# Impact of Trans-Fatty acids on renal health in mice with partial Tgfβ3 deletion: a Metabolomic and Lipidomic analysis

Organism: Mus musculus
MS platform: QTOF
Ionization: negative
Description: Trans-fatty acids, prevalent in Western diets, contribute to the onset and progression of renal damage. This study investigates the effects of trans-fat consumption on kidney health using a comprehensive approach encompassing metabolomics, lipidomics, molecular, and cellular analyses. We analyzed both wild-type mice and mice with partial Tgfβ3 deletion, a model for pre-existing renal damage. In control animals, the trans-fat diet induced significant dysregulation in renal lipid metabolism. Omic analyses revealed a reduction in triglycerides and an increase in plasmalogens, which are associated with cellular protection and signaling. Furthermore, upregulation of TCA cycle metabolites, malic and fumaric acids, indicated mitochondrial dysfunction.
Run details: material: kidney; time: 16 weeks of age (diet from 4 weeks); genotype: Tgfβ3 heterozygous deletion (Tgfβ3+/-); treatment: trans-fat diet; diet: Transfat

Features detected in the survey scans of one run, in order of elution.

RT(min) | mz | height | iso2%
3.95 | 668.413 | 8.6e2 | -
3.96 | 552.368 | 1.0e3 | -
4.00 | 262.912 | 9.9e2 | -
4.03 | 146.957 | 1.3e3 | -
4.03 | 352.859 | 1.3e3 | -
4.03 | 340.985 | 1.0e3 | -
4.03 | 262.859 | 9.2e2 | -
4.05 | 150.915 | 9.0e2 | -
4.08 | 636.351 | 1.4e3 | -
4.08 | 281.968 | 9.4e2 | -
4.10 | 349.242 | 1.1e3 | -
4.11 | 221.969 | 9.5e2 | -
4.11 | 241.060 | 8.5e2 | -
4.13 | 285.928 | 8.8e2 | -
4.15 | 198.966 | 2.1e3 | -
4.15 | 180.900 | 1.2e3 | -
4.18 | 235.925 | 1.7e3 | -
4.18 | 255.942 | 1.0e3 | -
4.23 | 352.860 | 1.8e3 | -
4.23 | 420.844 | 9.1e2 | -
4.23 | 221.976 | 8.4e2 | -
4.26 | 244.972 | 1.7e3 | -
4.30 | 606.377 | 1.0e3 | -
4.30 | 152.901 | 1.0e3 | -
4.31 | 620.356 | 1.6e3 | -
4.33 | 146.957 | 1.3e3 | -
4.33 | 152.994 | 9.6e2 | -
4.33 | 604.362 | 9.1e2 | -
4.36 | 299.259 | 8.5e2 | -
4.40 | 389.213 | 2.7e3 | -
4.40 | 323.221 | 2.3e3 | -
4.40 | 594.217 | 2.1e3 | 27
4.40 | 385.191 | 1.9e3 | -
4.40 | 481.207 | 1.2e3 | -
4.40 | 419.255 | 1.2e3 | -
4.40 | 422.153 | 1.2e3 | -
4.40 | 455.206 | 1.0e3 | -
4.40 | 356.165 | 1.0e3 | -
4.40 | 357.172 | 9.4e2 | -
4.40 | 441.192 | 8.9e2 | -
